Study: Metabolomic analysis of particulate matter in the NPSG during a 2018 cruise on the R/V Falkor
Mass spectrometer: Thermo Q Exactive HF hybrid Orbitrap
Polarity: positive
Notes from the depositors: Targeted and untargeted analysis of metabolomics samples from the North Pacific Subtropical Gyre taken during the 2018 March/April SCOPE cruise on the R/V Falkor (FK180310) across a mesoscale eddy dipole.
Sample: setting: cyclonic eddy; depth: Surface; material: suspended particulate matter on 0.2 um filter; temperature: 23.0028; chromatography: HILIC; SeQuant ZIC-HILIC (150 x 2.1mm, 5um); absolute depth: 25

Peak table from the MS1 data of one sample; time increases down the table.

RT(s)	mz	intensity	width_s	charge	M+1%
438	73.077	9.6e4	19	-	-
438	113.071	5.4e4	10	-	-
438	126.092	5.5e4	15	-	-
439	184.105	7.1e4	44	-	-
439	204.160	6.3e4	9	-	-
439	82.538	5.9e4	9	-	-
439	200.128	5.3e4	11	-	-
440	111.040	6.7e4	19	-	-
441	189.098	6.2e4	10	-	-
442	156.079	8.2e4	10	-	-
442	299.185	5.5e4	20	-	-
442	140.079	4.8e4	6	-	-
442	126.895	4.5e4	6	-	-
443	84.045	6.1e4	25	-	-
443	157.029	5.6e4	8	-	-
443	313.143	5.4e4	13	-	-
443	329.196	5.0e4	13	-	-
444	223.064	2.4e5	15	-	-
444	203.092	7.3e4	17	-	-
444	331.175	6.2e4	15	-	-
444	432.259	5.1e4	15	-	-
446	167.047	6.3e4	14	-	-
446	153.066	5.5e4	13	-	-
447	283.283	5.4e4	30	-	-
448	202.931	9.9e4	32	-	-
448	299.884	6.8e4	20	-	-
448	71.050	5.0e4	10	-	-
448	194.118	2.9e5	246	-	-
448	285.904	1.8e5	27	-	-
448	145.050	1.5e5	16	-	-
448	196.097	1.4e5	77	-	-
448	76.103	1.0e5	14	-	-
448	397.757	9.1e4	27	-	-
448	192.123	7.7e4	20	-	-
448	242.880	7.5e4	26	-	-
448	245.991	7.5e4	32	-	-
448	399.755	6.9e4	15	-	-
448	207.102	6.7e4	23	-	-
448	274.201	6.0e4	12	-	-
448	366.051	5.8e4	8	-	-
448	182.024	5.7e4	41	-	-
448	235.132	5.1e4	12	-	-
448	147.092	5.1e4	14	-	-
449	241.960	2.7e5	33	-	-
449	204.965	1.3e5	34	-	-
449	237.148	1.1e5	71	-	-
449	181.127	1.0e5	24	-	-
449	184.133	7.7e4	19	-	-
449	140.071	6.7e4	35	-	-
449	347.887	6.2e4	19	-	-
450	283.907	2.9e5	29	-	-
450	243.958	2.6e5	36	-	-
450	202.967	1.3e5	30	-	-
450	285.971	9.0e4	36	-	-
450	395.759	6.9e4	17	-	-
450	339.833	6.8e4	19	-	-
450	281.138	5.2e4	8	-	-
450	113.071	5.0e4	7	-	-
450	200.128	5.0e4	17	-	-
450	127.112	4.9e4	14	-	-
450	147.080	4.7e4	6	-	-
450	319.195	4.4e4	6	-	-
451	281.909	1.5e5	31	-	-
451	243.993	7.0e4	26	-	-
451	341.831	6.7e4	19	-	-
451	116.985	6.4e4	17	-	-
451	357.191	4.8e4	18	-	-
453	373.095	9.2e4	21	-	-
453	165.064	6.1e4	21	-	-
453	73.077	5.9e4	9	-	-
454	154.072	1.8e5	15	-	-
454	114.987	6.1e4	15	-	-
454	188.092	5.7e4	26	-	-
454	124.112	4.7e4	13	-	-
455	200.934	1.0e5	34	-	-
455	168.044	7.5e4	78	-	-
455	283.973	7.4e4	35	-	-
455	84.081	6.0e4	11	-	-
455	107.050	5.4e4	17	-	-
456	246.097	2.5e5	19	-	-
456	225.079	2.1e5	18	-	-
456	244.944	8.3e4	35	-	-
456	273.170	7.8e4	20	-	-
457	142.054	6.7e4	63	-	-
459	300.181	6.2e4	41	-	-
459	229.978	2.3e5	32	-	-
459	167.154	9.4e4	345	-	-
459	167.068	7.7e4	60	-	-
459	220.118	7.4e4	72	-	-
459	247.167	6.4e4	55	-	-
459	152.047	6.2e4	13	-	-
459	227.092	5.9e4	16	-	-
459	200.092	5.0e4	15	-	-
460	234.134	2.5e5	342	-	-
460	128.071	1.0e5	151	-	-
460	157.097	8.8e4	18	-	-
460	124.038	8.6e4	90	-	-
460	416.178	8.0e4	15	-	-
460	165.063	7.5e4	11	-	-
460	149.133	7.2e4	84	-	-
460	242.947	6.9e4	34	-	-
460	102.067	6.4e4	15	-	-
460	139.086	5.9e4	23	-	-
460	368.228	5.6e4	11	-	-
460	173.117	5.3e4	6	-	-
460	117.103	5.0e4	11	-	-
461	125.082	1.7e5	103	-	-
461	288.862	6.6e4	26	-	-
461	258.170	6.4e4	6	-	-
461	103.087	5.9e4	12	-	-
461	450.270	5.8e4	5	-	-
461	235.913	5.7e4	9	-	-
461	346.186	5.4e4	27	-	-
461	203.092	5.3e4	5	-	-
461	140.079	5.1e4	11	-	-
463	84.012	8.3e4	90	-	-
463	101.079	4.4e4	9	-	-
464	303.155	9.4e4	15	-	-
464	222.149	7.3e4	70	-	-
464	230.175	6.0e4	11	-	-
464	130.050	5.9e4	19	-	-
464	167.143	5.6e4	14	-	-
465	88.040	6.3e4	50	-	-
465	84.081	5.9e4	8	-	-
466	179.054	7.8e4	48	-	-
466	344.207	5.9e4	15	-	-
466	147.092	4.7e4	5	-	-
467	152.074	1.2e5	15	-	-
467	185.154	5.8e4	46	-	-
468	100.025	1.9e5	96	-	-
468	177.058	1.9e5	17	-	-
468	289.164	5.6e4	8	-	-
468	278.212	5.6e4	20	-	-
468	228.131	5.2e4	15	-	-
469	146.081	2.4e5	57	-	-
469	134.081	1.4e5	49	-	-
469	190.144	9.0e4	17	-	-
469	165.064	7.3e4	28	-	-
469	422.239	6.0e4	26	-	-
469	115.123	4.9e4	9	-	-
469	221.154	4.1e4	5	-	-
469	165.051	1.6e5	69	-	-
469	172.133	1.2e5	36	-	-
469	73.077	6.2e4	44	-	-
469	126.103	5.7e4	8	-	-
469	153.127	5.4e4	18	-	-
469	182.094	4.7e4	12	-	-
470	140.021	1.0e5	103	-	-
470	257.102	4.8e4	15	-	-
471	327.180	6.5e4	38	-	-
471	87.056	6.0e4	22	-	-
471	331.175	5.6e4	15	-	-
472	239.022	8.0e4	27	-	-
472	251.985	6.6e4	22	-	-
472	157.029	5.3e4	18	-	-
473	176.092	1.0e5	20	-	-
473	287.149	6.4e4	27	-	-
473	152.047	5.8e4	9	-	-
473	450.270	5.6e4	5	-	-
474	223.977	2.5e5	483	-	-
474	432.259	6.0e4	10	-	-
474	112.040	5.8e4	47	-	-
474	271.116	5.2e4	9	-	-
475	118.123	7.1e4	120	-	-
475	241.004	6.6e4	5	-	-
475	283.283	6.4e4	23	-	-
475	227.091	5.9e4	13	-	-
475	200.128	5.8e4	15	-	-
475	130.050	5.6e4	18	-	-
475	107.050	5.0e4	8	-	-
475	259.154	4.9e4	8	-	-
477	198.997	1.8e5	30	-	-
477	240.023	1.2e5	37	-	-
477	229.154	7.1e4	16	-	-
477	201.039	6.7e4	19	-	-
477	303.937	5.0e4	7	-	-
477	218.103	4.8e4	8	-	-
477	153.077	4.6e4	5	-	-
477	182.045	4.5e4	5	-	-
477	230.175	4.3e4	23	-	-
478	133.099	1.6e5	14	-	-
478	200.994	1.0e5	24	-	-
478	214.975	7.8e4	25	-	-
478	376.197	6.0e4	15	-	-
478	167.143	5.5e4	13	-	-
478	285.133	4.7e4	6	-	-
478	289.164	4.6e4	6	-	-
478	260.186	4.3e4	6	-	-
478	290.269	4.2e4	10	-	-
479	167.047	5.2e4	18	-	-
480	111.067	3.9e4	5	-	-
481	145.061	1.2e5	34	-	-
481	168.052	1.1e5	16	-	-
482	315.180	6.1e4	15	-	-
482	268.154	5.0e4	15	-	-
483	151.042	1.6e5	17	-	-
483	242.021	7.7e4	47	-	-
484	148.043	9.1e4	15	-	-
484	800.966	5.2e4	18	-	-
485	94.546	2.5e5	18	-	-
485	237.959	2.0e5	45	-	-
485	188.092	4.5e4	5	-	-
485	85.077	3.7e4	11	-	-
486	87.092	2.2e5	29	-	-
486	126.103	1.1e5	9	-	-
486	802.964	6.8e4	12	-	-
486	139.087	5.9e4	16	-	-
486	105.045	4.1e4	8	-	-
487	157.170	1.6e5	41	-	-
487	138.103	3.9e4	5	-	-
488	196.933	6.2e4	19	-	-
488	391.284	5.3e4	13	-	-
488	257.990	1.0e5	50	-	-
489	198.930	7.9e4	43	-	-
489	115.557	5.9e4	10	-	-
489	84.081	5.0e4	16	-	-
489	116.985	4.6e4	10	-	-
490	94.546	2.7e5	16	-	-
490	239.957	2.7e5	45	-	-
490	241.954	1.1e5	42	-	-
490	259.987	1.0e5	42	-	-
490	126.091	6.1e4	37	-	-
491	137.052	2.0e5	16	-	-
491	102.128	1.1e5	180	-	-
491	333.879	7.0e4	49	-	-
491	71.050	5.6e4	10	-	-
493	134.643	4.9e4	6	-	-
494	182.081	3.0e5	22	-	-
494	223.063	1.2e5	19	-	-
494	335.877	7.6e4	29	-	-
494	114.987	5.7e4	33	-	-
494	153.128	5.4e4	15	-	-
494	112.040	5.4e4	6	-	-
495	251.934	6.7e4	35	-	-
495	183.037	6.4e4	25	-	-
495	222.116	5.9e4	29	-	-
495	240.123	5.6e4	9	-	-
495	114.055	5.4e4	19	-	-
495	246.134	5.3e4	25	-	-
495	117.103	5.2e4	26	-	-
496	63.027	2.6e5	17	-	-
496	100.040	8.3e4	18	-	-
496	147.047	8.0e4	19	-	-
496	117.955	4.8e4	6	-	-
498	271.129	2.1e5	15	-	-
498	178.123	1.2e5	73	-	-
498	182.060	9.3e4	13	-	-
498	286.165	5.7e4	27	-	-
498	295.191	5.7e4	11	-	-
498	251.164	4.1e4	7	-	-
498	105.045	4.2e4	9	-	-
499	191.074	1.8e5	19	-	-
499	242.223	1.2e5	22	-	-
499	290.269	4.4e4	23	-	-
502	94.547	2.5e5	20	-	-
502	241.155	4.4e4	6	-	-
502	341.196	4.2e4	8	-	-
503	761.011	2.2e5	46	-	-
503	187.108	5.9e4	27	-	-
503	250.907	4.4e4	11	-	-
504	753.023	1.5e5	42	-	-
504	383.997	8.8e4	45	-	-
504	185.154	4.3e4	16	-	-
504	183.138	4.3e4	7	-	-
505	199.133	5.3e4	15	-	-
505	272.150	4.8e4	9	-	-
505	202.108	4.4e4	16	-	-
508	197.154	5.2e4	5	-	-
508	168.044	4.8e4	10	-	-
509	143.154	8.8e4	27	-	-
509	133.101	5.9e4	36	-	-
509	105.045	4.3e4	9	-	-
510	94.546	2.9e5	16	-	-
510	382.000	8.0e4	46	-	-
510	735.042	5.3e4	5	-	-
511	88.113	2.8e5	23	-	-
511	763.008	1.1e5	42	-	-
511	167.071	6.5e4	46	-	-
511	213.981	5.0e4	7	-	-
511	200.994	3.7e4	5	-	-
512	151.042	1.5e5	23	-	-
513	272.134	6.6e4	25	-	-
513	736.041	5.8e4	12	-	-
513	385.995	5.1e4	29	-	-
514	290.196	5.0e4	16	-	-
516	576.032	7.8e4	35	-	-
519	72.081	1.5e5	19	-	-
519	292.928	4.5e4	10	-	-
519	63.064	4.3e4	6	-	-
519	85.077	4.7e4	9	-	-
519	436.254	4.3e4	7	-	-
519	60.058	3.8e4	12	-	-
520	716.025	1.0e5	61	-	-
520	720.019	9.7e4	55	-	-
520	599.021	5.0e4	5	-	-
521	736.040	5.9e4	14	-	-
521	299.149	4.4e4	6	-	-
522	94.546	2.8e5	14	-	-
522	575.034	6.6e4	33	-	-
522	81.070	5.4e4	6	-	-
522	290.269	4.9e4	16	-	-
522	157.987	4.7e4	10	-	-
523	165.058	7.7e4	28	-	-
523	343.006	6.0e4	37	-	-
523	737.039	5.6e4	19	-	-
524	574.035	6.8e4	34	-	-
524	96.045	4.1e4	4	-	-
525	97.040	4.6e4	19	-	-
527	94.546	2.8e5	16	-	-
527	145.061	2.0e5	14	-	-
527	195.076	7.4e4	22	-	-
527	714.030	6.4e4	20	-	-
527	359.508	5.5e4	10	-	-
528	259.129	2.7e5	10	-	-
528	134.081	2.7e5	20	-	-
528	148.097	7.8e4	24	-	-
528	734.044	5.4e4	10	-	-
528	185.034	5.1e4	24	-	-
528	735.041	4.9e4	6	-	-
528	150.066	4.6e4	7	-	-
529	147.100	2.6e5	22	-	-
529	159.076	1.9e5	22	-	-
529	718.022	1.3e5	55	-	-
529	189.123	5.5e4	29	-	-
529	133.101	4.6e4	10	-	-
529	269.175	3.7e4	11	-	-
530	87.045	1.6e5	24	-	-
530	602.017	5.3e4	8	-	-
530	164.126	4.8e4	11	-	-
530	266.160	8.3e4	19	-	-
530	129.139	5.0e4	12	-	-
530	268.154	4.1e4	16	-	-
531	213.099	1.7e5	79	-	-
531	367.497	5.6e4	12	-	-
532	105.045	3.9e4	23	-	-
533	115.557	4.5e4	23	-	-
533	187.097	4.2e4	6	-	-
534	176.092	5.0e4	7	-	-
534	96.081	4.5e4	9	-	-
534	327.964	4.2e4	5	-	-
535	186.971	4.6e4	11	-	-
536	144.113	5.4e4	8	-	-
536	211.097	4.4e4	10	-	-
536	95.049	4.1e4	8	-	-
537	289.139	1.9e5	16	-	-
537	101.079	4.0e4	16	-	-
538	90.056	1.2e5	14	-	-
538	285.170	4.9e4	8	-	-
538	227.390	4.5e4	15	-	-
539	286.045	4.1e4	11	-	-
540	722.016	6.0e4	55	-	-
540	223.064	6.8e4	19	-	-
540	267.927	4.9e4	25	-	-
540	368.496	4.3e4	22	-	-
541	661.061	6.0e4	7	-	-
541	367.497	5.7e4	18	-	-
541	758.030	3.8e4	4	-	-
541	99.980	3.8e4	5	-	-
542	182.067	7.4e4	11	-	-
542	75.094	6.4e4	5	-	-
542	291.038	3.8e4	9	-	-
543	160.108	7.0e4	7	-	-
543	446.552	4.7e4	9	-	-
543	174.004	4.5e4	16	-	-
543	366.499	4.5e4	17	-	-
543	445.554	3.8e4	7	-	-
544	145.001	4.1e4	5	-	-
544	174.011	3.9e4	11	-	-
545	230.047	1.0e5	61	-	-
547	500.054	1.1e5	36	-	-
547	98.060	3.8e4	32	-	-
548	192.123	2.8e5	13	-	-
548	115.123	1.8e5	9	-	-
548	191.074	1.4e5	14	-	-
548	192.102	4.1e4	10	-	-
549	329.134	8.6e4	23	-	-
549	346.038	4.6e4	11	-	-
549	415.558	3.7e4	7	-	-
550	156.033	4.3e4	9	-	-
551	367.547	1.4e5	37	-	-
551	175.108	1.1e5	10	-	-
551	666.055	8.9e4	38	-	-
551	183.161	6.3e4	12	-	-
551	215.092	3.7e4	6	-	-
552	661.061	5.2e4	22	-	-
553	100.112	6.7e4	10	-	-
553	709.571	4.8e4	14	-	-
553	151.112	4.2e4	13	-	-
553	101.071	3.0e5	4	-	-
553	877.069	2.2e5	23	-	-
553	71.038	2.0e5	47	-	-
553	88.064	1.7e5	59	-	-
553	551.561	1.6e5	33	-	-
553	90.092	1.4e5	9	-	-
553	821.070	1.1e5	23	-	-
553	874.572	9.9e4	22	1	73
553	140.082	8.1e4	7	-	-
553	161.063	7.7e4	8	-	-
553	213.112	5.2e4	8	-	-
553	224.128	5.2e4	6	-	-
